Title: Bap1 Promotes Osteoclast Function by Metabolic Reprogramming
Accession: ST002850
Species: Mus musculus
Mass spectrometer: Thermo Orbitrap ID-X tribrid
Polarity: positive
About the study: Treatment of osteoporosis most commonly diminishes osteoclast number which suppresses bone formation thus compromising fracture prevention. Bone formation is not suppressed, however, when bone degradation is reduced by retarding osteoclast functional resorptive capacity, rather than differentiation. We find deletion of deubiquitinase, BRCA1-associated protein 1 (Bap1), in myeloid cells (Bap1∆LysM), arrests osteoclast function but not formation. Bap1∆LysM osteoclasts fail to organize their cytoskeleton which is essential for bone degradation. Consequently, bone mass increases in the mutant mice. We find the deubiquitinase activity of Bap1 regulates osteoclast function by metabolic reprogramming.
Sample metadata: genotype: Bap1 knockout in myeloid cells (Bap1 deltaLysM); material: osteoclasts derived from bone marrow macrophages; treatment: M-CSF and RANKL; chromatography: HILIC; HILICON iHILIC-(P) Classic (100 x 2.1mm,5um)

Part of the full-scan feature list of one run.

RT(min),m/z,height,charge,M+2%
14.74,138.091,1.4e5,-,-
14.74,90.091,3.1e4,-,-
14.74,296.926,3.5e3,-,-
14.74,87.067,2.7e3,-,-
14.74,182.077,2.6e3,-,-
14.74,440.851,2.4e3,-,-
14.74,110.096,2.1e3,-,-
14.74,122.099,2.0e3,-,-
14.77,120.024,6.7e3,-,-
14.77,111.080,6.5e3,-,-
14.77,169.134,2.8e3,-,-
14.77,99.044,2.7e3,-,-
14.81,247.166,3.5e3,-,-
14.81,160.045,2.9e3,-,-
14.81,212.165,2.9e3,-,-
14.81,178.086,2.7e3,-,-
14.84,136.062,5.7e4,-,-
14.84,83.061,3.2e4,-,-
14.84,149.023,2.8e3,-,-
14.84,259.975,2.6e3,-,-
14.84,616.814,2.1e3,-,-
14.84,204.123,2.0e3,-,-
14.87,202.924,7.0e3,-,-
14.87,144.102,4.0e3,-,-
14.87,108.044,2.8e3,-,-
14.87,123.058,2.4e3,-,-
14.90,111.080,6.6e3,-,-
14.90,230.139,2.9e3,-,-
14.90,332.186,2.5e3,-,-
14.94,198.953,9.4e4,-,-
14.94,176.093,4.6e4,-,-
14.94,102.128,3.6e4,-,-
14.94,84.044,3.1e4,-,-
14.94,441.271,2.9e3,-,-
14.94,255.232,2.9e3,-,-
14.94,212.101,2.7e3,-,-
14.94,284.170,2.7e3,-,-
14.94,618.790,2.7e3,-,-
14.94,273.955,2.1e3,-,-
14.94,636.802,2.1e3,-,-
14.97,171.113,6.4e4,-,-
14.97,148.097,3.0e3,-,-
14.97,140.093,2.9e3,-,-
14.97,214.927,2.6e3,-,-
15.00,146.980,7.5e4,-,-
15.00,552.845,3.4e3,-,-
15.00,186.124,2.7e3,-,-
15.00,197.137,2.2e3,-,-
15.03,132.077,4.5e3,-,-
15.03,299.959,2.7e3,-,-
15.03,116.002,2.4e3,-,-
15.03,442.869,2.3e3,-,-
15.06,98.071,1.7e5,-,-
15.06,138.091,1.5e5,-,-
15.06,396.877,4.2e3,-,-
15.06,237.149,3.2e3,-,-
15.06,158.118,3.0e3,-,-
15.06,353.207,2.6e3,-,-
15.06,401.248,2.2e3,-,-
15.06,198.113,2.1e3,-,-
15.10,194.085,1.9e4,-,-
15.10,638.809,3.8e3,-,-
15.10,109.065,3.5e3,-,-
15.10,176.967,3.4e3,-,-
15.10,342.876,3.1e3,-,-
15.10,382.903,3.1e3,-,-
15.10,105.034,3.0e3,-,-
15.10,170.092,2.8e3,-,-
15.10,226.144,2.7e3,-,-
15.13,199.152,3.5e3,-,-
15.13,174.112,3.0e3,-,-
15.13,427.378,3.0e3,-,-
15.13,173.092,2.3e3,-,-
15.16,74.097,6.0e4,-,-
15.16,278.694,1.8e4,-,-
15.16,134.060,3.0e3,-,-
15.16,256.175,2.8e3,-,-
15.16,215.128,2.7e3,-,-
15.20,173.479,1.3e4,-,-
15.20,181.108,3.1e3,-,-
15.20,411.918,2.9e3,-,-
15.20,137.050,2.7e3,-,-
15.20,500.830,2.7e3,-,-
15.23,90.091,3.4e4,-,-
15.23,255.159,2.8e3,-,-
15.23,195.088,2.8e3,-,-
15.23,166.052,2.6e3,-,-
15.26,126.103,3.6e3,-,-
15.29,97.065,4.9e3,-,-
15.29,193.108,3.0e3,-,-
15.29,113.060,2.2e3,-,-
15.32,156.066,2.6e3,-,-
15.32,131.070,2.3e3,-,-
15.32,214.180,2.2e3,-,-
15.36,115.087,4.5e4,-,-
15.36,111.080,8.2e3,-,-
15.36,170.081,3.0e3,-,-
15.36,157.061,2.6e3,-,-
15.36,192.138,2.2e3,-,-
15.36,124.051,2.1e3,-,-
15.39,123.117,2.3e3,-,-
15.42,83.060,3.6e4,-,-
15.42,167.048,3.7e3,-,-
15.42,160.097,2.7e3,-,-
15.45,230.139,3.4e3,-,-
15.45,137.046,2.8e3,-,-
15.45,112.112,2.8e3,-,-
15.45,178.086,2.6e3,-,-
15.45,75.100,2.5e3,-,-
15.45,127.075,2.2e3,-,-
15.48,396.877,3.7e3,-,-
15.48,183.113,3.1e3,-,-
15.48,204.123,2.2e3,-,-
15.52,198.953,9.1e4,-,-
15.52,84.045,2.4e4,-,-
15.52,194.085,1.5e4,-,-
15.52,126.077,7.6e3,-,-
15.52,154.098,3.6e3,-,-
15.52,297.242,2.9e3,-,-
15.52,163.087,2.9e3,-,-
15.52,148.097,2.8e3,-,-
15.55,202.924,6.4e3,-,-
15.55,215.128,2.9e3,-,-
15.55,415.902,2.8e3,-,-
15.58,115.087,4.6e4,-,-
15.58,97.065,5.9e3,-,-
15.58,227.128,3.6e3,-,-
15.58,193.122,3.0e3,-,-
15.58,106.065,3.0e3,-,-
15.58,158.118,2.7e3,-,-
15.58,87.067,2.4e3,-,-
15.64,90.091,3.4e4,-,-
15.64,160.045,3.4e3,-,-
15.64,125.090,2.3e3,-,-
15.64,178.097,2.1e3,-,-
15.64,148.076,2.0e3,-,-
15.68,410.041,3.7e3,-,-
15.68,105.034,2.6e3,-,-
15.68,113.082,2.4e3,-,-
15.68,199.133,2.2e3,-,-
15.68,411.918,2.2e3,-,-
15.71,74.096,6.7e4,-,-
15.71,440.851,2.9e3,-,-
15.71,405.200,2.3e3,-,-
15.74,146.980,1.4e5,-,-
15.74,136.062,5.4e4,-,-
15.77,149.023,2.2e3,-,-
15.77,355.954,2.2e3,-,-
15.77,594.833,2.2e3,-,-
15.81,111.080,7.1e3,-,-
15.81,313.176,4.0e3,-,-
15.93,121.101,6.2e3,-,-
